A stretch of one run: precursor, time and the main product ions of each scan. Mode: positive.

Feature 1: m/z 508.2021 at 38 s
(58.911 2)
(60.989 2)
(70.930 2)
(71.971 2)
(85.026 2)
(103.054 5)
(104.891 2)
(106.065 2)
(107.049 2)
(115.882 2)
(120.081 100)
(121.084 10)
(127.040 3)
(131.050 8)
(145.052 3)
(149.059 12)
(150.066 3)
(163.060 2)
(166.004 2)
(166.087 76)
(167.090 11)
(167.992 2)
(201.059 2)
(231.120 2)
(261.030 3)
(288.004 2)
(336.975 2)
(365.108 3)

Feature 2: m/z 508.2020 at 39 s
(78.976 3)
(85.027 3)
(91.038 3)
(103.052 3)
(107.050 4)
(113.968 3)
(120.081 100)
(121.083 19)
(121.984 4)
(127.034 4)
(131.047 5)
(136.061 3)
(149.059 12)
(150.059 5)
(166.087 77)
(167.092 10)
(170.104 3)
(177.004 3)
(213.986 3)
(251.124 3)
(261.024 3)
(279.034 3)
(321.046 5)
(336.902 3)
(364.959 3)
(365.106 6)
(372.954 3)
(412.153 3)

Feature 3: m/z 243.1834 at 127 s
(55.963 4)
(77.041 4)
(80.949 5)
(81.041 4)
(81.071 4)
(84.083 14)
(85.064 5)
(86.088 5)
(95.084 4)
(101.025 4)
(102.091 100)
(105.959 3)
(106.080 4)
(108.092 4)
(109.069 4)
(115.087 4)
(123.117 26)
(124.120 6)
(125.115 3)
(128.107 14)
(129.111 3)
(136.935 3)
(154.949 3)
(164.988 5)
(184.165 6)
(188.926 4)
(201.003 4)
(204.939 4)

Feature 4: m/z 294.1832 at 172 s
(84.085 14)
(86.095 29)
(100.084 13)
(105.056 14)
(129.103 20)
(130.086 33)
(131.092 16)
(133.034 16)
(145.047 13)
(147.115 70)
(148.114 12)
(152.074 13)
(157.101 11)
(160.090 12)
(169.134 100)
(170.144 15)
(185.164 11)
(197.126 18)
(213.166 14)
(239.084 13)
(243.169 12)
(252.168 22)
(253.900 11)
(260.198 24)
(260.235 12)
(261.201 14)
(272.915 13)
(279.091 11)

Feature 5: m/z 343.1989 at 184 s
(84.080 24)
(99.043 23)
(101.020 12)
(101.946 12)
(102.092 38)
(121.053 12)
(122.076 14)
(123.117 33)
(125.017 13)
(129.105 12)
(131.001 13)
(145.050 80)
(146.056 13)
(147.116 11)
(147.972 13)
(155.125 19)
(158.099 11)
(169.134 25)
(177.947 12)
(192.974 12)
(201.965 12)
(202.108 100)
(205.110 13)
(225.997 13)
(228.128 15)
(260.191 12)
(270.966 13)
(324.195 14)

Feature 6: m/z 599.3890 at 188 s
(84.078 9)
(98.076 9)
(102.091 100)
(103.093 14)
(119.942 9)
(123.118 27)
(129.108 18)
(130.102 9)
(131.058 9)
(166.161 12)
(169.092 9)
(184.169 14)
(186.132 10)
(202.108 24)
(209.089 11)
(214.129 12)
(216.125 50)
(242.146 9)
(298.201 22)
(324.222 9)
(364.948 9)
(385.271 42)
(386.273 11)
(406.691 9)
(416.227 11)
(480.933 9)
(531.949 9)
(599.388 94)

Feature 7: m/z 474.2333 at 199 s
(81.071 4)
(92.050 4)
(99.045 5)
(102.092 9)
(106.070 3)
(108.044 3)
(115.040 5)
(123.117 7)
(150.052 5)
(156.078 8)
(159.029 12)
(159.066 15)
(160.000 4)
(174.026 3)
(186.832 3)
(203.056 27)
(216.124 18)
(220.081 8)
(242.133 5)
(260.114 100)
(261.117 21)
(286.131 4)
(298.199 4)
(311.082 6)
(318.069 5)
(353.092 8)
(395.834 4)
(474.229 14)

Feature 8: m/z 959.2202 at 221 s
(86.097 2)
(102.056 6)
(143.120 5)
(171.114 4)
(183.149 32)
(184.153 5)
(189.125 10)
(197.128 2)
(199.072 2)
(211.145 26)
(212.148 7)
(240.101 2)
(284.163 3)
(286.177 100)
(287.180 24)
(385.246 10)
(401.240 2)
(632.336 2)
(635.943 2)
(654.809 2)
(672.322 3)
(701.310 2)
(729.356 2)
(758.658 2)
(858.402 4)
(858.907 5)
(859.411 2)
(898.476 2)

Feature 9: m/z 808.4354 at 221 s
(110.070 51)
(136.074 48)
(169.135 54)
(183.150 100)
(184.151 29)
(195.076 32)
(211.145 48)
(212.101 36)
(230.114 39)
(252.113 37)
(261.124 27)
(280.167 45)
(281.165 28)
(282.181 29)
(332.179 46)
(367.167 35)
(379.206 26)
(427.709 41)
(448.230 49)
(467.240 29)
(476.235 34)
(476.734 46)
(578.269 38)
(579.269 32)
(631.324 26)
(658.368 28)
(691.350 37)
(692.358 38)

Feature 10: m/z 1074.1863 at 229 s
(86.098 5)
(115.040 6)
(154.067 5)
(157.067 5)
(169.133 5)
(183.149 24)
(189.127 13)
(197.131 8)
(211.144 29)
(212.153 5)
(214.103 5)
(215.141 8)
(237.048 5)
(248.977 5)
(284.162 6)
(286.176 100)
(287.178 25)
(385.246 7)
(505.249 5)
(601.284 5)
(623.766 5)
(686.401 9)
(774.995 7)
(846.111 6)
(902.560 6)
(904.891 6)
(959.280 6)
(979.126 5)

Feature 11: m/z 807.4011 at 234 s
(110.072 15)
(159.113 36)
(169.094 21)
(174.824 15)
(183.150 42)
(184.152 23)
(184.222 13)
(187.104 23)
(196.151 15)
(211.147 73)
(215.083 13)
(234.149 12)
(245.947 13)
(261.087 14)
(286.175 100)
(287.176 29)
(288.182 28)
(297.171 13)
(300.188 14)
(330.107 12)
(369.134 14)
(527.867 13)
(584.993 12)
(586.222 14)
(644.308 14)
(674.312 13)
(756.327 15)
(762.902 17)

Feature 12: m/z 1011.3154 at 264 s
(86.097 27)
(169.096 77)
(169.134 44)
(177.106 27)
(183.145 26)
(197.129 35)
(198.127 50)
(211.146 36)
(226.118 97)
(227.106 29)
(240.172 41)
(248.161 28)
(268.165 100)
(297.156 35)
(318.179 34)
(340.190 25)
(367.233 55)
(410.238 53)
(425.251 35)
(453.249 32)
(523.323 26)
(566.328 29)
(677.407 31)
(678.389 27)
(770.423 30)
(825.359 25)
(883.492 50)
(925.489 30)

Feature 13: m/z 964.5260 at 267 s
(86.094 30)
(101.076 31)
(115.051 21)
(116.069 24)
(120.084 26)
(197.126 31)
(217.142 23)
(226.121 100)
(229.157 29)
(261.129 24)
(265.129 23)
(286.148 21)
(298.175 19)
(311.209 28)
(328.170 22)
(339.204 77)
(341.144 21)
(366.138 35)
(426.240 20)
(438.249 21)
(441.250 19)
(454.269 40)
(461.214 23)
(507.221 38)
(508.231 27)
(732.338 25)
(733.332 19)
(845.423 32)

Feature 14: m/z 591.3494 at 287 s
(79.052 1)
(91.055 4)
(105.069 6)
(117.070 7)
(118.073 2)
(155.086 3)
(179.088 2)
(184.078 3)
(190.077 2)
(191.012 1)
(191.085 5)
(208.118 1)
(211.840 1)
(218.107 3)
(233.134 26)
(234.137 8)
(262.979 1)
(277.192 2)
(278.191 100)
(279.195 24)
(280.198 5)
(281.241 1)
(285.168 2)
(321.058 2)
(324.071 2)
(339.960 1)
(468.421 1)
(511.927 1)

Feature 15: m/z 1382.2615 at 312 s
(169.098 68)
(169.135 39)
(183.150 53)
(211.145 88)
(226.120 69)
(244.165 64)
(268.166 100)
(282.179 43)
(318.147 52)
(340.167 37)
(367.232 41)
(368.235 44)
(410.239 76)
(437.217 46)
(453.246 39)
(460.220 48)
(465.218 65)
(480.321 45)
(578.296 48)
(682.367 44)
(699.338 38)
(736.362 42)
(961.474 39)
(1167.610 48)
(1284.701 42)
(1363.733 83)
(1364.737 52)
(1365.729 38)

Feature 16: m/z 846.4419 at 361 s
(91.054 4)
(94.020 4)
(103.061 4)
(107.087 6)
(111.043 7)
(117.152 4)
(119.086 100)
(120.088 21)
(120.114 4)
(129.055 5)
(133.064 10)
(135.081 45)
(136.090 5)
(139.130 4)
(147.065 13)
(203.113 6)
(218.075 4)
(279.759 4)
(281.139 26)
(281.958 4)
(415.209 65)
(416.212 10)
(428.215 4)
(431.219 4)
(432.238 7)
(433.241 6)
(437.194 99)
(438.193 13)

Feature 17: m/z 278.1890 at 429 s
(80.969 9)
(81.069 9)
(92.060 12)
(108.046 10)
(109.106 12)
(113.064 12)
(117.071 14)
(130.997 10)
(133.105 8)
(137.083 9)
(142.078 9)
(143.023 10)
(148.916 9)
(149.024 100)
(150.024 25)
(151.047 10)
(178.093 8)
(203.085 10)
(203.184 9)
(204.094 9)
(205.104 12)
(207.116 10)
(208.121 9)
(216.096 9)
(220.062 15)
(233.128 14)
(241.006 9)
(259.173 9)

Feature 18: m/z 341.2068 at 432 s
(100.076 6)
(100.955 6)
(115.965 6)
(116.973 15)
(121.101 8)
(126.968 6)
(128.987 7)
(150.955 7)
(158.992 6)
(170.994 10)
(173.015 6)
(174.990 25)
(176.984 9)
(178.988 8)
(182.000 6)
(185.010 14)
(186.987 7)
(189.011 10)
(199.029 7)
(200.029 7)
(203.023 6)
(257.109 6)
(257.142 15)
(275.154 37)
(276.156 9)
(277.112 7)
(293.162 6)
(341.206 100)

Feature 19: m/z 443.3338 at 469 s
(121.960 3)
(123.080 3)
(136.073 3)
(148.103 4)
(161.131 3)
(180.125 3)
(193.167 3)
(200.862 3)
(215.107 3)
(229.010 3)
(229.073 2)
(243.941 3)
(244.938 2)
(245.159 3)
(259.083 3)
(261.137 3)
(262.125 3)
(300.122 2)
(312.310 3)
(317.223 3)
(318.797 3)
(319.685 3)
(324.136 3)
(358.197 3)
(358.239 3)
(381.980 2)
(422.811 3)
(443.335 100)

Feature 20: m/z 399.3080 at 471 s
(107.089 7)
(109.098 8)
(116.068 8)
(117.965 9)
(132.974 6)
(133.064 6)
(135.115 7)
(139.010 6)
(139.111 7)
(143.083 6)
(158.080 6)
(178.993 8)
(183.010 6)
(206.261 7)
(235.026 9)
(241.964 6)
(267.225 7)
(270.112 6)
(274.119 8)
(274.936 6)
(315.218 7)
(326.915 6)
(330.288 6)
(340.147 8)
(341.185 11)
(373.957 6)
(379.323 6)
(399.309 100)

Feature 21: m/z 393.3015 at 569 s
(45.907 6)
(95.088 7)
(121.030 5)
(121.102 5)
(123.039 6)
(145.103 5)
(149.026 100)
(150.030 19)
(151.034 9)
(158.972 6)
(159.000 5)
(159.093 6)
(166.050 5)
(169.099 5)
(172.095 6)
(179.160 6)
(182.118 5)
(183.074 8)
(184.076 6)
(184.786 5)
(184.892 6)
(259.145 5)
(263.288 6)
(307.209 5)
(335.238 4)
(345.329 4)
(391.207 5)
(393.306 10)

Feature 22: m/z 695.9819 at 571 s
(87.044 100)
(117.094 52)
(126.975 22)
(157.125 21)
(175.136 22)
(185.909 26)
(200.124 24)
(203.134 55)
(213.135 23)
(227.146 22)
(233.178 70)
(240.017 22)
(261.173 24)
(293.220 22)
(311.303 21)
(342.225 24)
(352.839 27)
(413.209 21)
(417.250 67)
(437.181 24)
(533.332 24)
(573.365 29)
(591.371 26)
(649.411 29)
(675.454 58)
(675.953 21)
(676.450 24)
(694.477 30)

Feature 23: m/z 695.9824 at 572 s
(87.045 100)
(88.048 15)
(106.957 14)
(117.094 27)
(139.024 13)
(140.076 15)
(157.151 15)
(182.903 14)
(200.121 15)
(203.127 22)
(205.010 14)
(226.954 20)
(229.155 15)
(233.176 13)
(255.160 13)
(284.819 16)
(318.808 14)
(329.213 13)
(341.201 41)
(365.113 47)
(399.231 14)
(406.954 14)
(413.795 15)
(533.332 19)
(546.390 13)
(562.651 18)
(675.454 15)
(675.961 20)

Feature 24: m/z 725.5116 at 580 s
(87.047 66)
(101.099 38)
(117.097 46)
(184.895 34)
(203.138 50)
(203.192 35)
(213.017 31)
(216.928 43)
(226.958 47)
(229.148 33)
(261.180 50)
(284.192 34)
(318.872 33)
(341.201 46)
(350.274 33)
(359.216 34)
(361.286 44)
(365.116 100)
(375.078 33)
(475.297 51)
(527.391 38)
(532.535 32)
(649.438 51)
(676.477 38)
(704.479 49)
(704.982 83)
(708.487 43)
(722.499 34)

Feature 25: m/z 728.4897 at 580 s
(87.046 66)
(146.983 25)
(184.082 60)
(217.094 25)
(223.894 24)
(245.156 29)
(290.053 27)
(293.142 27)
(337.283 29)
(352.804 24)
(353.821 27)
(359.228 29)
(425.781 26)
(533.350 41)
(534.353 34)
(538.852 29)
(574.373 25)
(649.440 26)
(651.532 24)
(666.479 42)
(703.149 31)
(704.490 40)
(704.983 47)
(705.478 24)
(726.191 26)
(726.673 28)
(726.854 27)
(728.496 100)

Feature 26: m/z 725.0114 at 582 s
(87.047 88)
(90.981 25)
(139.075 39)
(142.040 30)
(157.131 25)
(176.145 28)
(184.891 24)
(200.126 42)
(203.136 49)
(204.131 24)
(229.151 27)
(233.207 27)
(252.974 28)
(253.198 24)
(255.172 24)
(284.816 26)
(318.131 24)
(341.207 33)
(359.217 26)
(403.162 24)
(533.336 32)
(591.406 38)
(686.509 25)
(689.455 27)
(704.488 42)
(704.981 100)
(707.475 36)
(721.501 28)

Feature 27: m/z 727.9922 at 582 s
(87.047 24)
(88.050 9)
(146.098 9)
(184.078 10)
(197.118 9)
(203.133 23)
(216.929 10)
(231.060 10)
(242.857 9)
(243.959 10)
(261.174 9)
(287.159 9)
(298.170 10)
(303.196 11)
(315.195 9)
(329.094 9)
(341.215 10)
(352.814 13)
(434.995 9)
(475.295 9)
(574.379 9)
(592.402 9)
(685.427 9)
(686.462 10)
(698.462 12)
(704.473 11)
(704.990 19)
(727.994 100)

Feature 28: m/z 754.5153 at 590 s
(87.044 100)
(117.092 33)
(145.085 45)
(157.119 34)
(175.000 29)
(200.122 47)
(203.129 60)
(206.136 24)
(210.895 25)
(221.179 28)
(226.952 35)
(229.139 40)
(252.989 27)
(284.816 35)
(291.214 57)
(319.211 40)
(326.962 27)
(341.190 56)
(359.204 29)
(384.763 24)
(399.236 25)
(417.240 31)
(533.330 26)
(680.463 29)
(707.457 46)
(733.491 58)
(733.979 30)
(734.996 28)

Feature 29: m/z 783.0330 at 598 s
(87.046 69)
(117.091 89)
(145.086 62)
(176.140 30)
(200.124 34)
(203.128 100)
(208.888 30)
(211.071 31)
(216.919 51)
(229.142 30)
(238.955 32)
(261.168 43)
(284.810 35)
(287.186 49)
(291.222 43)
(301.167 45)
(304.071 30)
(341.203 53)
(352.797 30)
(365.108 38)
(387.239 50)
(417.247 73)
(425.997 37)
(707.458 32)
(756.054 32)
(763.003 31)
(763.505 51)
(779.517 31)

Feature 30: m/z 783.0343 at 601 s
(87.047 100)
(107.968 23)
(117.091 42)
(118.096 26)
(144.972 25)
(159.136 24)
(175.135 45)
(184.076 56)
(185.890 26)
(191.031 26)
(200.123 63)
(203.132 52)
(229.140 43)
(243.159 24)
(243.945 37)
(261.169 41)
(315.010 23)
(319.212 23)
(341.189 31)
(417.245 23)
(457.278 34)
(475.301 26)
(591.376 27)
(661.448 26)
(733.503 25)
(763.818 29)
(766.499 23)
(768.203 26)

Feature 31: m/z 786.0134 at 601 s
(53.015 7)
(87.048 7)
(145.085 9)
(158.129 8)
(158.177 7)
(177.115 7)
(184.892 11)
(200.120 14)
(203.128 11)
(204.132 10)
(216.921 7)
(229.142 11)
(261.707 7)
(309.894 7)
(327.915 7)
(417.254 9)
(487.328 8)
(517.994 7)
(631.304 7)
(632.409 9)
(689.468 7)
(707.464 7)
(719.492 7)
(757.010 7)
(763.003 16)
(763.504 9)
(764.022 7)
(786.011 100)

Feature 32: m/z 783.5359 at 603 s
(87.023 34)
(87.044 100)
(107.011 34)
(117.091 49)
(145.079 37)
(175.137 69)
(203.129 100)
(216.926 41)
(226.952 50)
(233.176 46)
(233.924 37)
(258.160 33)
(261.171 45)
(305.230 39)
(374.130 36)
(392.900 34)
(399.237 36)
(417.246 37)
(451.789 40)
(452.275 40)
(475.292 48)
(475.386 34)
(591.363 36)
(707.450 39)
(762.505 39)
(762.984 60)
(766.503 38)
(778.796 36)

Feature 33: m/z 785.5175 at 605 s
(87.046 17)
(107.970 20)
(115.077 18)
(145.087 17)
(158.964 23)
(175.037 18)
(176.137 17)
(203.129 38)
(216.917 21)
(228.998 15)
(249.024 16)
(254.976 16)
(258.176 19)
(311.194 16)
(315.957 16)
(329.198 15)
(331.044 19)
(335.019 15)
(350.255 14)
(365.100 17)
(389.198 14)
(475.311 16)
(649.408 27)
(707.459 15)
(763.514 16)
(783.183 15)
(783.809 16)
(785.513 100)

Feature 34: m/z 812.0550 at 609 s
(73.050 27)
(87.045 100)
(107.969 55)
(115.075 50)
(117.091 27)
(145.086 26)
(175.095 27)
(200.128 31)
(203.128 87)
(204.127 35)
(222.923 27)
(233.181 52)
(240.094 30)
(261.171 65)
(289.231 27)
(293.945 29)
(319.209 58)
(340.958 27)
(417.253 54)
(443.265 27)
(444.781 28)
(447.313 27)
(475.300 35)
(533.328 36)
(573.353 38)
(765.496 30)
(791.533 31)
(809.506 42)

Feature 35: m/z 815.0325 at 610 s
(47.030 6)
(87.045 29)
(117.091 9)
(118.094 7)
(153.108 6)
(157.126 6)
(159.149 6)
(184.071 6)
(200.118 9)
(203.128 22)
(226.918 6)
(284.812 6)
(287.179 6)
(334.841 6)
(342.198 8)
(399.236 7)
(417.251 12)
(429.879 7)
(439.869 6)
(475.286 7)
(533.338 6)
(534.335 10)
(573.369 6)
(707.459 9)
(791.532 9)
(811.281 9)
(812.040 9)
(815.034 100)

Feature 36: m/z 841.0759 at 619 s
(86.970 23)
(87.044 78)
(88.046 45)
(117.095 47)
(131.092 26)
(145.088 27)
(175.129 28)
(203.127 100)
(216.928 51)
(226.956 23)
(233.174 53)
(243.941 24)
(261.169 44)
(287.184 24)
(291.211 29)
(301.073 23)
(339.022 23)
(341.192 45)
(371.130 25)
(399.242 49)
(427.159 24)
(429.277 23)
(589.381 28)
(661.453 23)
(765.474 35)
(820.590 27)
(823.516 35)
(839.548 29)

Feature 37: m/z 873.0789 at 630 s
(87.046 23)
(88.048 7)
(115.075 9)
(117.092 7)
(158.127 7)
(159.970 8)
(167.005 7)
(177.118 9)
(200.124 7)
(203.127 10)
(204.078 8)
(226.959 10)
(229.139 8)
(261.171 7)
(262.177 7)
(298.966 10)
(313.013 7)
(376.989 7)
(399.230 7)
(416.966 7)
(430.906 9)
(469.097 7)
(548.354 7)
(588.716 7)
(626.952 7)
(708.467 7)
(850.088 7)
(873.078 100)

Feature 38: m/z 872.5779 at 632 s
(46.996 7)
(87.045 28)
(117.096 8)
(118.101 6)
(146.102 6)
(200.125 8)
(203.037 6)
(203.129 15)
(221.120 6)
(226.953 10)
(229.146 13)
(255.155 9)
(258.153 6)
(261.175 7)
(341.194 8)
(343.252 6)
(359.204 15)
(400.230 7)
(457.283 6)
(475.287 7)
(533.323 9)
(591.369 7)
(689.443 7)
(787.057 6)
(823.544 11)
(870.601 9)
(870.741 6)
(872.573 100)

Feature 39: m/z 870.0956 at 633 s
(87.045 100)
(108.087 27)
(117.087 49)
(158.966 34)
(175.132 43)
(200.122 48)
(203.130 54)
(204.131 29)
(215.148 26)
(226.955 48)
(229.143 50)
(233.174 25)
(261.167 27)
(262.190 26)
(270.969 26)
(312.932 26)
(328.232 29)
(417.251 39)
(438.207 42)
(457.281 33)
(533.323 46)
(708.441 38)
(765.500 36)
(823.524 30)
(850.581 30)
(866.346 29)
(866.609 32)
(870.084 37)

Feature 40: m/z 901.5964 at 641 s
(87.044 19)
(97.065 14)
(99.079 11)
(113.062 12)
(117.090 11)
(143.061 13)
(151.076 16)
(204.133 13)
(226.950 27)
(233.174 22)
(234.935 13)
(243.947 11)
(258.162 12)
(287.196 12)
(304.227 13)
(315.084 12)
(319.203 11)
(351.003 11)
(365.123 13)
(385.239 14)
(446.900 12)
(495.143 13)
(500.242 12)
(591.377 11)
(698.938 11)
(739.059 11)
(748.856 11)
(901.595 100)

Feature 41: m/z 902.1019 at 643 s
(87.045 9)
(117.088 9)
(200.115 10)
(203.128 17)
(229.144 11)
(233.171 8)
(255.150 7)
(261.168 10)
(313.208 8)
(319.211 8)
(341.193 12)
(341.248 7)
(356.980 9)
(362.848 8)
(362.935 8)
(371.184 8)
(377.279 8)
(395.882 11)
(417.248 17)
(430.295 9)
(469.300 7)
(476.263 9)
(591.366 14)
(649.416 8)
(765.507 9)
(823.530 7)
(880.381 10)
(902.102 100)

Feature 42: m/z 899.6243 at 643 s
(87.033 47)
(87.045 36)
(88.056 40)
(117.094 79)
(148.982 65)
(157.119 38)
(158.132 36)
(173.114 40)
(175.129 45)
(200.124 69)
(203.127 100)
(206.142 41)
(221.007 40)
(226.954 48)
(229.150 43)
(258.164 48)
(261.175 93)
(284.965 54)
(353.014 43)
(373.063 39)
(396.918 39)
(417.243 74)
(488.913 44)
(534.330 39)
(689.431 48)
(707.449 49)
(823.527 45)
(882.575 48)

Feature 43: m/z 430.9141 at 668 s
(87.048 15)
(90.976 44)
(101.061 16)
(158.082 12)
(158.966 61)
(161.016 24)
(163.161 15)
(170.094 12)
(185.038 13)
(187.142 12)
(198.127 12)
(198.989 13)
(199.093 13)
(201.169 13)
(201.211 12)
(203.103 15)
(226.952 25)
(230.990 14)
(231.102 13)
(261.183 13)
(311.294 14)
(316.207 13)
(344.224 13)
(365.105 100)
(383.290 12)
(385.274 12)
(390.241 12)
(429.316 16)

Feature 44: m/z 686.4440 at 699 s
(87.048 36)
(140.076 11)
(145.087 15)
(148.983 14)
(157.124 13)
(177.089 12)
(177.163 12)
(199.119 12)
(203.129 21)
(207.955 12)
(213.022 13)
(226.952 34)
(235.124 12)
(243.947 12)
(293.193 12)
(331.219 13)
(417.254 11)
(423.273 12)
(444.286 14)
(452.283 12)
(452.786 14)
(475.284 23)
(476.271 12)
(511.815 12)
(671.141 13)
(683.427 31)
(684.446 13)
(686.440 100)

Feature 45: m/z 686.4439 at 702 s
(87.046 26)
(90.978 53)
(101.916 23)
(107.971 21)
(123.040 21)
(134.999 23)
(171.109 25)
(175.956 23)
(181.020 21)
(200.124 21)
(229.145 22)
(231.087 21)
(233.174 24)
(243.944 39)
(297.120 25)
(315.181 21)
(326.990 21)
(348.854 25)
(413.296 21)
(423.780 23)
(443.302 21)
(452.289 23)
(481.840 22)
(567.846 25)
(583.062 24)
(671.450 21)
(683.962 23)
(686.441 100)

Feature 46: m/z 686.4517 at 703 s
(88.050 27)
(101.061 27)
(117.092 39)
(158.961 21)
(216.980 23)
(226.956 48)
(229.082 22)
(237.116 25)
(247.975 20)
(330.176 22)
(353.840 25)
(394.742 24)
(449.797 24)
(452.766 27)
(481.816 21)
(510.166 25)
(510.321 28)
(513.156 21)
(533.322 22)
(534.338 22)
(553.440 20)
(632.755 22)
(638.558 28)
(649.411 21)
(683.438 21)
(684.446 27)
(684.546 31)
(686.444 100)

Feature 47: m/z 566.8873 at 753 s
(90.975 31)
(107.088 16)
(147.004 15)
(158.964 60)
(161.016 15)
(162.997 34)
(168.811 15)
(172.091 17)
(193.048 16)
(213.014 16)
(226.952 100)
(227.002 19)
(228.950 17)
(230.985 15)
(231.064 19)
(243.944 27)
(255.948 16)
(266.158 15)
(282.289 16)
(283.265 18)
(309.287 19)
(328.233 17)
(348.940 17)
(360.146 16)
(421.252 15)
(453.194 15)
(519.223 15)
(545.362 17)

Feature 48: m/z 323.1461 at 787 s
(53.002 8)
(83.084 11)
(93.070 10)
(103.051 10)
(118.971 10)
(128.058 8)
(135.071 9)
(149.023 9)
(158.084 10)
(158.192 11)
(168.077 9)
(172.097 9)
(173.100 9)
(178.135 8)
(184.885 9)
(185.979 9)
(199.174 9)
(201.109 9)
(233.896 17)
(246.898 10)
(251.125 14)
(254.104 15)
(255.059 12)
(267.173 8)
(279.104 11)
(321.043 9)
(321.178 10)
(323.143 100)

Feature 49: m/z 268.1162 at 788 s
(77.111 15)
(81.022 8)
(87.044 21)
(87.064 10)
(100.076 11)
(101.060 100)
(104.991 8)
(111.048 11)
(112.075 7)
(114.132 9)
(122.058 7)
(123.091 11)
(126.090 9)
(140.995 8)
(154.070 8)
(156.178 16)
(172.094 31)
(173.106 9)
(186.114 24)
(187.115 9)
(194.096 7)
(195.091 8)
(200.124 7)
(222.087 8)
(222.130 9)
(225.158 15)
(226.257 8)
(266.193 9)

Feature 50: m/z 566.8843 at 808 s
(71.068 15)
(90.976 18)
(147.006 17)
(158.962 48)
(161.022 18)
(163.074 13)
(172.095 17)
(195.105 14)
(212.966 15)
(213.015 17)
(226.949 100)
(228.266 13)
(233.227 14)
(239.034 15)
(245.002 13)
(249.145 13)
(271.111 18)
(284.289 21)
(310.965 13)
(312.337 15)
(314.325 15)
(335.028 15)
(337.120 14)
(352.198 17)
(360.219 13)
(365.105 17)
(544.355 14)
(564.667 13)

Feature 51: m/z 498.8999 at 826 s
(90.976 20)
(100.957 14)
(114.055 14)
(123.044 16)
(157.006 16)
(158.964 100)
(159.968 17)
(163.072 15)
(177.015 14)
(186.131 14)
(206.984 14)
(226.950 81)
(227.952 15)
(230.982 13)
(233.125 14)
(247.073 14)
(271.063 13)
(290.106 16)
(303.114 15)
(312.025 14)
(321.143 14)
(365.105 40)
(365.228 17)
(366.110 33)
(414.302 18)
(457.343 16)
(496.332 14)
(497.356 14)

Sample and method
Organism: Homo sapiens
Instrument: maXis
Method: RPLC positive mode, maXis impact HD
Material: breast milk
Title: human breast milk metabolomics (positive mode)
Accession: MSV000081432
